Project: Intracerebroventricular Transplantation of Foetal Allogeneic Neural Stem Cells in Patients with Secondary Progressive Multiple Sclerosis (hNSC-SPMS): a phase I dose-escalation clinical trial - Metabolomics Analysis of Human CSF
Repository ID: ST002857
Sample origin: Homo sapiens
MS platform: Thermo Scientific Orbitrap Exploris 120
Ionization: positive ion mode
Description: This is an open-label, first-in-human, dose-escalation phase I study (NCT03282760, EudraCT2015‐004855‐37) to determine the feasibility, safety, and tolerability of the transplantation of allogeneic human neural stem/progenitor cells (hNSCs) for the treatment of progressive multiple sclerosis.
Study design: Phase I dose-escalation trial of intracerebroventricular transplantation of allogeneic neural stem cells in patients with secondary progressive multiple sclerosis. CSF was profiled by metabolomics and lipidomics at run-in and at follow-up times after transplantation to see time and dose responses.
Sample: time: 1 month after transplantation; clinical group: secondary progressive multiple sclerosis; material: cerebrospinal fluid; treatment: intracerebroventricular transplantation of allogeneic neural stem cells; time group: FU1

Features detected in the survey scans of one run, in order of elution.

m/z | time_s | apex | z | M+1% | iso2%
289.1411 | 139 | 2.5e5 | - | - | -
304.8943 | 139 | 1.6e5 | - | - | -
406.2929 | 139 | 1.2e5 | - | - | -
427.0887 | 139 | 1.1e5 | - | - | -
480.1574 | 139 | 7.0e4 | - | - | -
186.1852 | 139 | 1.4e5 | - | - | -
404.2771 | 139 | 1.1e5 | 1 | 23 | -
368.3160 | 139 | 9.9e4 | - | - | -
364.2846 | 139 | 6.9e4 | - | - | -
440.8693 | 139 | 6.1e4 | - | - | -
304.2247 | 139 | 5.9e4 | - | - | -
361.5580 | 139 | 4.9e4 | 2 | 51 | -
357.0493 | 140 | 2.4e5 | 1 | 25 | 14
717.1328 | 140 | 7.7e4 | 1 | 56 | 45
111.5221 | 140 | 6.1e4 | - | - | -
628.1952 | 140 | 7.8e5 | 1 | 48 | 34
429.0888 | 140 | 5.9e5 | 1 | 31 | 20
407.1830 | 140 | 5.4e5 | - | - | -
644.1902 | 140 | 4.3e5 | 1 | 52 | 34
649.1456 | 140 | 2.0e5 | 1 | 51 | 36
251.1279 | 140 | 1.7e5 | - | - | -
595.1374 | 140 | 1.7e5 | 1 | 53 | 29
555.0795 | 140 | 7.3e4 | - | - | -
225.0429 | 140 | 6.0e4 | - | - | -
671.1281 | 140 | 5.7e4 | 1 | 46 | 40
382.0714 | 140 | 4.6e4 | 2 | 74 | -
178.0685 | 140 | 3.4e5 | - | - | -
449.1639 | 140 | 3.3e5 | - | - | -
390.2980 | 140 | 3.0e5 | 1 | 25 | -
332.3313 | 140 | 2.0e5 | - | - | -
709.0914 | 140 | 7.7e4 | 1 | 55 | 58
309.2061 | 140 | 5.0e5 | - | - | -
319.2244 | 140 | 2.1e5 | 1 | 18 | -
171.0950 | 140 | 1.9e5 | - | - | -
300.2226 | 140 | 1.9e5 | - | - | -
121.9663 | 140 | 9.0e4 | - | - | -
393.2612 | 140 | 8.3e4 | - | - | -
297.2425 | 140 | 8.1e4 | - | - | -
372.8818 | 140 | 7.9e4 | - | - | -
442.2590 | 141 | 6.2e5 | 1 | 25 | -
397.2011 | 141 | 6.0e5 | 1 | 26 | -
440.2433 | 141 | 4.1e5 | - | - | -
198.1853 | 141 | 3.5e5 | - | - | -
263.1279 | 141 | 1.7e5 | - | - | -
435.1569 | 141 | 1.1e5 | - | - | -
716.1935 | 141 | 5.2e4 | - | - | -
612.1821 | 141 | 4.6e4 | 1 | 39 | -
320.2561 | 141 | 3.8e5 | 1 | 21 | -
280.2635 | 141 | 2.7e5 | 1 | 17 | -
388.2823 | 141 | 2.5e5 | 1 | 21 | -
366.3003 | 141 | 8.9e4 | - | - | -
197.1536 | 141 | 7.6e4 | - | - | -
939.5964 | 141 | 7.2e4 | 1 | 56 | 26
257.2112 | 141 | 4.7e4 | - | - | -
333.3345 | 141 | 4.6e4 | - | - | -
124.0871 | 141 | 4.3e5 | - | - | -
83.0605 | 141 | 3.8e5 | - | - | -
387.2718 | 141 | 2.2e5 | 1 | 14 | -
87.0918 | 141 | 1.5e5 | - | - | -
101.0712 | 141 | 1.0e5 | - | - | -
382.3164 | 141 | 5.0e4 | - | - | -
209.1536 | 141 | 7.1e5 | 1 | 14 | -
243.1355 | 141 | 1.4e5 | - | - | -
579.1057 | 141 | 6.7e4 | 1 | 49 | -
343.2456 | 142 | 5.3e5 | 1 | 19 | -
610.1846 | 142 | 1.5e5 | 1 | 44 | -
211.1094 | 142 | 1.2e5 | - | - | -
338.2901 | 142 | 1.0e5 | - | - | -
319.1880 | 142 | 8.9e4 | - | - | -
314.2326 | 142 | 5.4e4 | - | - | -
277.2374 | 142 | 4.0e5 | - | - | -
294.2640 | 142 | 3.8e5 | 1 | 12 | -
249.1850 | 142 | 1.8e5 | - | - | -
330.1805 | 142 | 1.4e5 | - | - | -
420.8851 | 142 | 1.2e5 | - | - | -
472.9022 | 142 | 1.2e5 | - | - | -
312.2298 | 142 | 6.3e4 | - | - | -
219.1955 | 142 | 2.3e5 | - | - | -
556.8602 | 142 | 6.0e4 | - | - | -
113.0711 | 143 | 5.1e5 | - | - | -
235.1693 | 143 | 4.2e5 | - | - | -
487.0921 | 143 | 2.8e5 | 1 | 35 | 20
355.2844 | 143 | 2.5e5 | - | - | -
647.3924 | 143 | 7.5e4 | 1 | 52 | -
835.1240 | 143 | 6.1e4 | 1 | 69 | 64
431.9173 | 143 | 5.9e4 | - | - | -
762.1807 | 143 | 5.4e4 | 1 | 67 | 50
413.2875 | 143 | 4.9e4 | - | - | -
95.0605 | 143 | 4.7e4 | - | - | -
931.2032 | 143 | 5.2e5 | 1 | 78 | 69
296.2585 | 143 | 5.0e5 | 1 | 17 | -
204.1383 | 143 | 1.7e5 | - | - | -
381.2612 | 143 | 1.4e5 | - | - | -
277.1799 | 143 | 8.7e4 | - | - | -
927.2483 | 143 | 8.7e4 | - | - | -
745.1546 | 143 | 8.0e4 | 1 | 69 | 36
188.0004 | 143 | 6.8e4 | - | - | -
349.2349 | 143 | 6.0e4 | - | - | -
918.1539 | 143 | 5.5e4 | - | - | -
357.3001 | 143 | 4.5e5 | 1 | 23 | -
637.1091 | 143 | 4.2e5 | 1 | 48 | 34
339.2895 | 143 | 9.5e4 | - | - | -
375.3106 | 143 | 7.8e4 | - | - | -
465.2801 | 143 | 2.6e5 | 1 | 21 | -
601.2553 | 143 | 5.2e4 | - | - | -
533.2678 | 143 | 4.8e4 | - | - | -
365.1360 | 144 | 6.7e5 | 1 | 20 | -
443.0313 | 144 | 3.8e5 | 1 | 30 | 16
417.3453 | 144 | 3.8e5 | 1 | 25 | -
135.0030 | 144 | 3.5e5 | - | - | -
369.2248 | 144 | 2.8e5 | - | - | -
547.0698 | 144 | 1.2e5 | - | - | -
140.0683 | 144 | 1.1e5 | - | - | -
335.2194 | 144 | 6.9e4 | - | - | -
459.3560 | 144 | 6.0e4 | - | - | -
375.0951 | 144 | 5.9e4 | - | - | -
167.0554 | 144 | 8.2e5 | - | - | -
298.0820 | 144 | 5.7e5 | 1 | 7 | 10
149.0449 | 144 | 5.1e5 | - | - | -
498.9015 | 144 | 5.0e5 | 1 | 10 | -
294.9390 | 144 | 4.8e5 | - | - | -
406.1386 | 144 | 4.1e5 | 1 | 24 | 19
415.0872 | 144 | 3.9e5 | - | - | -
566.8890 | 144 | 3.3e5 | - | - | -
190.0714 | 144 | 3.0e5 | - | - | -
433.0757 | 144 | 2.5e5 | - | - | -
702.8640 | 144 | 2.2e5 | - | - | -
741.1960 | 144 | 2.1e5 | 1 | 60 | -
465.0133 | 144 | 1.6e5 | 1 | 21 | -
427.0678 | 144 | 1.3e5 | - | - | -
396.0703 | 144 | 1.1e5 | - | - | -
80.9479 | 144 | 9.5e4 | - | - | -
431.1337 | 144 | 6.3e4 | - | - | -
168.0550 | 144 | 6.3e4 | - | - | -
577.1061 | 144 | 6.2e4 | 1 | 38 | -
150.0445 | 144 | 5.7e4 | - | - | -
169.0523 | 144 | 5.5e4 | - | - | -
159.9692 | 144 | 5.4e4 | - | - | -
683.0442 | 144 | 5.4e4 | - | - | -
338.1089 | 144 | 4.6e4 | - | - | -
463.2644 | 144 | 5.4e5 | 1 | 21 | -
634.8765 | 144 | 2.0e5 | 1 | 10 | -
209.1536 | 144 | 1.4e5 | - | - | -
445.2563 | 144 | 7.4e4 | - | - | -
531.2523 | 144 | 7.1e4 | - | - | -
322.2718 | 144 | 6.0e4 | - | - | -
242.5325 | 144 | 5.1e4 | - | - | -
373.2949 | 144 | 5.3e5 | 1 | 21 | -
390.3216 | 144 | 4.0e5 | 1 | 15 | 27
407.1017 | 144 | 2.4e5 | - | - | -
599.2395 | 144 | 1.4e5 | - | - | -
667.2266 | 144 | 1.1e5 | - | - | -
361.2222 | 144 | 8.2e4 | - | - | -
735.2147 | 144 | 7.8e4 | - | - | -
555.0796 | 145 | 4.8e5 | 1 | 35 | -
239.0950 | 145 | 3.3e5 | - | - | -
83.0605 | 145 | 2.9e5 | - | - | -
124.0871 | 145 | 2.5e5 | - | - | -
87.0918 | 145 | 2.0e5 | - | - | -
367.2456 | 145 | 1.8e5 | - | - | -
509.0740 | 145 | 1.8e5 | - | - | -
221.0844 | 145 | 1.5e5 | - | - | -
926.2480 | 145 | 1.4e5 | - | - | -
795.2047 | 145 | 1.2e5 | - | - | -
912.1979 | 145 | 9.1e4 | - | - | -
101.0712 | 145 | 8.4e4 | - | - | -
282.2791 | 145 | 5.9e4 | - | - | -
154.9902 | 145 | 2.9e5 | - | - | -
192.0841 | 145 | 2.0e5 | - | - | -
776.2325 | 145 | 1.1e5 | - | - | -
790.2492 | 145 | 8.0e4 | - | - | -
928.2480 | 145 | 7.6e4 | - | - | -
147.9837 | 145 | 5.8e4 | - | - | -
610.1843 | 145 | 5.4e4 | - | - | -
778.2308 | 145 | 5.2e4 | - | - | -
621.4188 | 145 | 4.8e4 | - | - | -
567.0615 | 145 | 2.6e5 | 1 | 41 | -
585.0722 | 145 | 2.5e5 | - | - | -
388.2822 | 145 | 2.0e5 | - | - | -
306.2640 | 145 | 1.2e5 | - | - | -
547.0589 | 145 | 1.1e5 | 1 | 47 | 30
366.3003 | 145 | 8.5e4 | - | - | -
339.2895 | 145 | 7.8e4 | - | - | -
375.3106 | 145 | 5.9e4 | - | - | -
792.2462 | 145 | 4.7e4 | - | - | -
521.1184 | 146 | 5.2e5 | 1 | 41 | 22
556.1555 | 146 | 3.0e5 | - | - | -
632.1539 | 146 | 1.8e5 | - | - | -
583.0927 | 146 | 1.8e5 | 1 | 44 | -
846.1433 | 146 | 6.2e4 | - | - | -
174.1277 | 146 | 1.5e5 | - | - | -
279.1592 | 147 | 3.2e5 | - | - | -
741.1064 | 147 | 1.3e5 | - | - | -
717.2296 | 147 | 1.2e5 | - | - | -
69.0447 | 147 | 8.8e4 | - | - | -
301.0585 | 147 | 6.6e4 | - | - | -
359.0287 | 147 | 4.4e5 | - | - | -
322.0778 | 147 | 2.3e5 | - | - | -
694.1434 | 147 | 1.9e5 | - | - | -
673.1713 | 147 | 1.7e5 | - | - | -
